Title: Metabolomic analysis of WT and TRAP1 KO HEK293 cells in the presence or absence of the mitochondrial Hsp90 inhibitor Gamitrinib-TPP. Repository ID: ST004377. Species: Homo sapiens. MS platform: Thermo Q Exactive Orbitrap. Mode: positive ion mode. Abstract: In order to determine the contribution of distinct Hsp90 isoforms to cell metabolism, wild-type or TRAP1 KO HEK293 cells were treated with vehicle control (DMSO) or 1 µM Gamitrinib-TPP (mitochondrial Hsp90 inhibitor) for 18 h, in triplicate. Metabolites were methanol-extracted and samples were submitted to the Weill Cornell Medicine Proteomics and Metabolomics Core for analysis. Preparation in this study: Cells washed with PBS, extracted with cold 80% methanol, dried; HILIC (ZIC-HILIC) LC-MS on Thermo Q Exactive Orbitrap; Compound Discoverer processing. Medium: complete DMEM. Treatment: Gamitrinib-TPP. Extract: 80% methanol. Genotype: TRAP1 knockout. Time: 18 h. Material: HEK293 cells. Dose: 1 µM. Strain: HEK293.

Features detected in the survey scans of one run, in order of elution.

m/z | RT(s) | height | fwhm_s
152.071 | 776 | 4.7e4 | 442
179.048 | 776 | 4.6e4 | 5
144.102 | 776 | 4.5e4 | 390
141.066 | 776 | 4.4e4 | 213
131.082 | 776 | 4.2e4 | 435
117.066 | 776 | 4.1e4 | 105
204.123 | 776 | 3.9e4 | 6
111.092 | 776 | 3.9e4 | 85
203.007 | 776 | 3.7e4 | 28
268.103 | 776 | 3.2e4 | 14
152.082 | 776 | 3.0e4 | 390
143.082 | 776 | 2.8e4 | 434
117.102 | 776 | 2.7e4 | 437
173.092 | 776 | 2.5e4 | 23
87.055 | 776 | 2.4e4 | 54
146.092 | 776 | 2.3e4 | 70
156.065 | 776 | 1.7e4 | 23
153.091 | 776 | 1.6e4 | 32
410.123 | 777 | 2.6e4 | 13
480.936 | 777 | 2.5e4 | 15
561.819 | 777 | 1.8e4 | 32
298.993 | 777 | 1.6e4 | 15
459.884 | 777 | 1.6e4 | 31
736.718 | 777 | 1.6e4 | 39
109.028 | 777 | 1.5e4 | 12
460.824 | 779 | 2.3e5 | 36
283.019 | 779 | 1.8e5 | 21
291.130 | 779 | 1.3e5 | 13
536.819 | 779 | 5.6e4 | 33
476.798 | 779 | 4.3e4 | 41
558.801 | 779 | 3.3e4 | 39
702.748 | 779 | 3.2e4 | 41
464.839 | 779 | 2.0e4 | 44
778.701 | 779 | 1.7e4 | 33
804.697 | 779 | 1.6e4 | 15
305.001 | 779 | 1.6e4 | 12
261.037 | 780 | 1.7e5 | 22
124.076 | 780 | 2.6e4 | 435
580.783 | 780 | 2.4e4 | 37
680.723 | 780 | 2.3e4 | 28
141.091 | 780 | 2.0e4 | 388
402.978 | 780 | 1.6e4 | 18
440.846 | 781 | 1.9e4 | 26
732.772 | 781 | 1.9e4 | 32
379.916 | 781 | 1.7e4 | 44
126.022 | 783 | 1.8e5 | 5
106.050 | 783 | 1.1e5 | 5
234.025 | 783 | 8.7e4 | 5
162.112 | 783 | 6.7e4 | 6
656.778 | 783 | 2.6e4 | 40
374.850 | 783 | 2.1e4 | 49
308.076 | 783 | 1.9e4 | 9
222.112 | 783 | 1.7e4 | 382
238.180 | 783 | 1.5e4 | 30
724.730 | 784 | 2.2e4 | 30
584.798 | 784 | 2.1e4 | 40
174.076 | 784 | 1.7e4 | 48
618.767 | 784 | 1.6e4 | 26
498.809 | 785 | 7.7e4 | 44
676.752 | 785 | 6.8e4 | 36
436.878 | 785 | 4.5e4 | 44
482.806 | 785 | 3.5e4 | 43
698.734 | 785 | 3.5e4 | 44
282.924 | 785 | 2.5e4 | 48
305.080 | 786 | 2.0e5 | 21
838.667 | 786 | 2.2e4 | 36
617.826 | 786 | 2.1e4 | 43
139.075 | 786 | 2.0e4 | 394
384.872 | 786 | 1.9e4 | 49
367.135 | 788 | 1.3e5 | 18
273.037 | 788 | 8.8e4 | 17
460.867 | 788 | 4.3e4 | 45
424.156 | 788 | 3.7e4 | 16
219.005 | 788 | 3.2e4 | 17
600.756 | 788 | 2.9e4 | 36
600.799 | 788 | 2.7e4 | 45
397.145 | 788 | 2.5e4 | 18
534.856 | 788 | 2.3e4 | 43
237.016 | 788 | 2.2e4 | 16
678.759 | 788 | 1.7e4 | 35
720.715 | 788 | 1.6e4 | 23
290.063 | 788 | 1.4e4 | 14
243.074 | 789 | 1.5e5 | 31
562.816 | 789 | 5.2e4 | 43
416.872 | 789 | 3.7e4 | 48
86.024 | 789 | 1.7e4 | 112
313.029 | 792 | 4.2e4 | 17
389.117 | 792 | 1.9e4 | 10
359.875 | 792 | 1.5e4 | 36
338.901 | 793 | 8.0e4 | 48
299.950 | 793 | 1.7e4 | 47
556.837 | 793 | 1.5e4 | 25
332.095 | 794 | 1.5e5 | 13
500.023 | 794 | 4.2e4 | 18
291.047 | 794 | 3.2e4 | 16
274.092 | 794 | 3.1e4 | 16
265.056 | 794 | 2.3e4 | 36
240.925 | 796 | 2.1e5 | 53
171.076 | 796 | 1.6e5 | 7
126.022 | 796 | 1.3e5 | 4
134.045 | 796 | 8.4e4 | 5
190.071 | 796 | 6.0e4 | 16
234.025 | 796 | 6.0e4 | 5
256.899 | 796 | 3.1e4 | 52
206.055 | 796 | 2.6e4 | 10
159.076 | 796 | 2.2e4 | 36
146.118 | 796 | 1.7e4 | 348
348.069 | 796 | 1.6e4 | 14
172.060 | 796 | 1.5e4 | 12
161.092 | 796 | 1.4e4 | 23
452.054 | 797 | 2.2e4 | 13
114.095 | 797 | 1.5e4 | 9
310.098 | 798 | 3.0e4 | 17
207.998 | 800 | 7.8e4 | 16
296.097 | 800 | 4.1e4 | 18
383.129 | 800 | 2.9e4 | 14
520.791 | 800 | 2.5e4 | 36
88.039 | 800 | 2.0e4 | 20
480.843 | 800 | 1.5e4 | 12
229.980 | 800 | 1.4e4 | 13
380.858 | 801 | 2.0e5 | 25
478.835 | 801 | 9.3e4 | 25
500.817 | 801 | 5.3e4 | 21
418.843 | 801 | 5.0e4 | 34
303.047 | 801 | 4.5e4 | 30
278.910 | 801 | 4.1e4 | 30
304.906 | 801 | 3.7e4 | 31
458.861 | 801 | 3.7e4 | 32
622.782 | 801 | 3.3e4 | 32
402.840 | 801 | 3.1e4 | 17
520.834 | 801 | 1.8e4 | 34
338.876 | 801 | 1.7e4 | 22
482.849 | 801 | 1.5e4 | 18
382.883 | 801 | 1.5e4 | 22
360.883 | 802 | 6.1e4 | 25
410.140 | 802 | 3.1e4 | 17
375.101 | 802 | 2.5e4 | 12
504.831 | 802 | 2.2e4 | 22
644.764 | 802 | 2.1e4 | 22
205.155 | 802 | 1.6e4 | 25
98.071 | 802 | 1.5e4 | 45
353.119 | 803 | 1.6e5 | 13
396.832 | 803 | 2.6e4 | 26
459.172 | 803 | 1.6e4 | 7
323.090 | 805 | 4.4e4 | 16
321.058 | 806 | 2.0e4 | 29
288.030 | 806 | 1.7e4 | 16
137.071 | 807 | 5.0e4 | 434
133.080 | 807 | 4.5e4 | 5
258.110 | 807 | 2.7e4 | 30
212.149 | 807 | 1.6e4 | 57
156.066 | 807 | 1.5e4 | 17
687.021 | 807 | 1.5e4 | 12
366.096 | 809 | 2.8e4 | 13
333.058 | 809 | 2.5e4 | 17
224.128 | 809 | 1.8e4 | 382
283.019 | 810 | 1.1e5 | 19
611.026 | 810 | 3.6e4 | 17
748.909 | 810 | 1.9e4 | 17
351.068 | 810 | 1.8e4 | 19
290.009 | 810 | 1.5e4 | 13
589.044 | 811 | 1.2e5 | 17
127.039 | 811 | 5.5e4 | 15
567.062 | 811 | 3.0e4 | 13
665.038 | 811 | 2.7e4 | 14
364.065 | 811 | 1.5e4 | 13
278.063 | 812 | 1.8e5 | 15
627.947 | 812 | 1.6e5 | 19
605.980 | 812 | 9.0e4 | 18
225.016 | 812 | 7.9e4 | 17
741.903 | 812 | 2.3e4 | 17
538.083 | 812 | 2.2e4 | 15
218.034 | 812 | 1.8e4 | 17
725.925 | 814 | 9.5e4 | 19
546.999 | 814 | 9.5e4 | 17
589.992 | 814 | 4.6e4 | 17
589.009 | 814 | 3.8e4 | 17
768.032 | 814 | 2.3e4 | 13
823.906 | 814 | 2.1e4 | 22
158.012 | 814 | 2.0e4 | 18
284.053 | 814 | 1.8e4 | 13
763.886 | 814 | 1.7e4 | 15
400.244 | 814 | 1.6e4 | 120
261.037 | 815 | 1.4e5 | 17
529.969 | 815 | 1.1e5 | 12
199.039 | 815 | 7.9e4 | 19
243.026 | 815 | 7.8e4 | 17
747.908 | 815 | 6.0e4 | 23
649.942 | 815 | 5.6e4 | 23
183.062 | 815 | 4.8e4 | 337
586.976 | 815 | 3.8e4 | 15
629.947 | 815 | 3.2e4 | 17
260.011 | 815 | 2.7e4 | 26
647.936 | 815 | 2.6e4 | 19
332.074 | 815 | 2.4e4 | 18
207.005 | 815 | 2.3e4 | 13
208.075 | 815 | 2.3e4 | 44
643.926 | 815 | 2.2e4 | 19
703.956 | 815 | 2.0e4 | 15
671.926 | 815 | 2.0e4 | 25
318.040 | 815 | 2.0e4 | 14
790.013 | 815 | 1.8e4 | 10
231.143 | 815 | 1.7e4 | 53
206.077 | 816 | 1.4e5 | 353
241.049 | 816 | 1.1e5 | 25
551.968 | 816 | 8.6e4 | 23
545.959 | 816 | 6.8e4 | 19
359.085 | 816 | 6.1e4 | 18
140.002 | 816 | 5.2e4 | 22
628.950 | 816 | 4.2e4 | 18
567.969 | 816 | 3.7e4 | 22
551.951 | 816 | 3.7e4 | 13
669.918 | 816 | 3.5e4 | 25
589.952 | 816 | 3.2e4 | 22
631.020 | 816 | 3.0e4 | 17
200.023 | 816 | 2.9e4 | 27
769.894 | 816 | 2.3e4 | 25
402.978 | 816 | 2.0e4 | 17
608.003 | 816 | 1.9e4 | 10
665.911 | 816 | 1.8e4 | 17
240.065 | 816 | 1.7e4 | 21
224.088 | 816 | 1.5e4 | 23
175.144 | 818 | 4.6e4 | 25
203.183 | 819 | 2.1e4 | 374
845.895 | 820 | 1.5e4 | 17
262.050 | 821 | 2.1e4 | 19
155.107 | 821 | 1.6e4 | 73
185.092 | 821 | 1.6e4 | 199
691.900 | 823 | 1.5e4 | 21
164.057 | 825 | 2.0e4 | 36
137.059 | 825 | 1.9e4 | 38
230.231 | 825 | 1.5e4 | 210
426.991 | 827 | 5.9e4 | 17
299.085 | 827 | 2.2e4 | 9
744.082 | 828 | 1.2e5 | 14
564.798 | 828 | 3.5e4 | 24
448.973 | 828 | 2.3e4 | 16
406.854 | 828 | 1.9e4 | 26
460.867 | 828 | 1.5e4 | 14
262.907 | 829 | 2.1e5 | 60
134.045 | 829 | 3.9e4 | 20
316.865 | 829 | 2.4e4 | 58
504.831 | 829 | 1.8e4 | 20
520.790 | 829 | 1.6e4 | 20
460.837 | 829 | 1.5e4 | 25
766.064 | 829 | 1.5e4 | 12
506.813 | 829 | 1.4e4 | 18
177.051 | 831 | 5.5e4 | 14
382.865 | 831 | 4.2e4 | 24
462.849 | 831 | 1.9e4 | 62
440.824 | 832 | 3.1e4 | 24
420.851 | 832 | 2.6e4 | 21
221.014 | 832 | 2.5e4 | 12
540.810 | 832 | 1.5e4 | 17
199.033 | 833 | 6.6e4 | 13
278.881 | 833 | 5.1e4 | 58
586.779 | 835 | 1.8e4 | 24
338.876 | 835 | 1.4e4 | 25
263.087 | 836 | 2.9e4 | 14
341.918 | 836 | 2.1e4 | 60
248.076 | 837 | 1.3e5 | 21
348.140 | 837 | 6.1e4 | 17
356.887 | 837 | 1.6e4 | 17
295.996 | 838 | 2.2e5 | 20
204.154 | 838 | 4.6e4 | 24
415.955 | 838 | 3.8e4 | 17
158.027 | 838 | 3.4e4 | 16
246.110 | 838 | 1.9e4 | 38
311.970 | 840 | 1.7e4 | 14
262.050 | 840 | 1.7e4 | 35
453.940 | 840 | 1.5e4 | 9
317.978 | 841 | 3.8e4 | 18
404.025 | 842 | 1.3e5 | 17
192.050 | 842 | 2.2e4 | 10
256.175 | 842 | 1.5e4 | 345
309.165 | 844 | 1.6e5 | 22
307.083 | 844 | 7.8e4 | 10
340.081 | 844 | 5.7e4 | 14
426.007 | 844 | 2.3e4 | 20
755.099 | 844 | 1.7e4 | 12
70.570 | 844 | 1.5e4 | 7
114.095 | 844 | 1.4e4 | 52
176.103 | 845 | 1.5e4 | 62
657.123 | 846 | 8.5e4 | 14
651.115 | 846 | 3.0e4 | 13
679.104 | 846 | 1.7e4 | 16
205.155 | 848 | 7.6e4 | 21
188.176 | 848 | 3.2e4 | 62
344.944 | 850 | 1.8e4 | 18
187.000 | 852 | 1.5e5 | 18
105.074 | 852 | 2.6e4 | 317
264.977 | 852 | 1.5e4 | 18
208.982 | 853 | 1.0e5 | 17
238.038 | 853 | 6.4e4 | 14
509.155 | 853 | 2.7e4 | 14
140.995 | 853 | 1.7e4 | 16
228.027 | 853 | 1.6e4 | 17
230.964 | 854 | 1.5e5 | 17
328.941 | 854 | 7.1e4 | 17
204.027 | 854 | 4.5e4 | 18
350.923 | 854 | 4.1e4 | 18
304.025 | 854 | 3.0e4 | 13
271.991 | 854 | 2.7e4 | 17
416.957 | 854 | 2.1e4 | 12
356.017 | 854 | 1.5e4 | 12
556.138 | 854 | 1.5e4 | 10
370.897 | 854 | 1.5e4 | 10
334.035 | 855 | 6.0e4 | 14
366.926 | 855 | 3.3e4 | 16
246.938 | 855 | 2.8e4 | 18
252.946 | 855 | 2.6e4 | 13
286.959 | 855 | 2.1e4 | 17
468.874 | 855 | 2.0e4 | 17
388.907 | 855 | 1.9e4 | 20
448.900 | 855 | 1.8e4 | 20
442.147 | 857 | 6.4e4 | 14
464.129 | 857 | 1.7e4 | 14
467.997 | 858 | 2.1e4 | 21
535.054 | 858 | 1.6e4 | 12
444.031 | 859 | 4.9e4 | 16
323.091 | 859 | 3.1e4 | 18
590.089 | 861 | 6.0e4 | 16
408.161 | 861 | 5.8e4 | 16
350.156 | 861 | 3.1e4 | 17
336.140 | 861 | 2.4e4 | 10
452.151 | 861 | 1.6e4 | 12
538.166 | 862 | 1.8e4 | 18
158.045 | 862 | 1.6e4 | 13
631.170 | 863 | 1.6e5 | 10
259.092 | 863 | 4.6e4 | 14
284.889 | 863 | 1.7e4 | 58
447.039 | 865 | 1.2e5 | 14
349.062 | 865 | 8.8e4 | 13
287.087 | 865 | 3.6e4 | 13
299.085 | 865 | 2.7e4 | 16
469.021 | 865 | 2.3e4 | 14
604.982 | 865 | 2.3e4 | 13
322.124 | 865 | 1.9e4 | 13
360.859 | 865 | 1.9e4 | 26
454.869 | 865 | 1.8e4 | 26
365.036 | 865 | 1.6e4 | 12
371.044 | 866 | 1.5e4 | 9
506.814 | 867 | 1.8e4 | 26
261.121 | 867 | 1.7e4 | 33
300.892 | 869 | 1.1e5 | 56
242.907 | 869 | 2.1e4 | 33
157.080 | 869 | 1.9e4 | 83
366.881 | 869 | 1.4e4 | 26
340.884 | 870 | 4.7e4 | 29
322.873 | 870 | 3.7e4 | 30
185.128 | 870 | 3.3e4 | 28
405.029 | 870 | 1.9e4 | 13
285.069 | 871 | 1.4e5 | 13
355.019 | 871 | 2.0e4 | 11
298.187 | 871 | 1.8e4 | 14
307.051 | 871 | 1.7e4 | 9
298.902 | 871 | 1.5e4 | 31
245.077 | 872 | 2.2e5 | 14
369.249 | 872 | 1.1e5 | 25
484.831 | 872 | 2.9e4 | 59
284.879 | 875 | 2.5e4 | 21
500.806 | 875 | 1.9e4 | 16
262.897 | 876 | 1.0e5 | 24
271.053 | 876 | 9.2e4 | 13
420.839 | 876 | 4.0e4 | 22
382.856 | 876 | 2.0e4 | 24
310.930 | 876 | 1.7e4 | 17
180.894 | 878 | 3.5e4 | 21
398.858 | 878 | 3.0e4 | 17
278.069 | 878 | 2.7e4 | 16
193.143 | 878 | 1.7e4 | 384
332.912 | 878 | 1.6e4 | 16
164.920 | 879 | 1.3e5 | 21
212.953 | 879 | 7.9e4 | 17
357.249 | 879 | 3.5e4 | 26
332.903 | 879 | 3.3e4 | 16
382.883 | 879 | 2.3e4 | 51
340.874 | 879 | 2.0e4 | 22
438.842 | 879 | 1.9e4 | 13
228.927 | 879 | 1.7e4 | 13
318.892 | 880 | 5.8e4 | 20
257.932 | 880 | 5.2e4 | 13
278.910 | 880 | 4.6e4 | 20
310.921 | 880 | 4.5e4 | 13
224.992 | 880 | 3.8e4 | 17
198.943 | 880 | 3.0e4 | 16
240.915 | 880 | 2.7e4 | 20
278.871 | 880 | 2.5e4 | 21
348.915 | 880 | 2.3e4 | 14
205.947 | 880 | 2.2e4 | 18
268.949 | 880 | 1.7e4 | 11
284.870 | 880 | 1.6e4 | 14
264.883 | 880 | 1.5e4 | 12
183.965 | 882 | 2.5e5 | 18
262.888 | 882 | 1.5e5 | 14
158.912 | 882 | 7.4e4 | 17
190.972 | 882 | 6.3e4 | 13
168.990 | 882 | 4.1e4 | 11
199.939 | 882 | 2.4e4 | 17
186.016 | 882 | 2.4e4 | 12
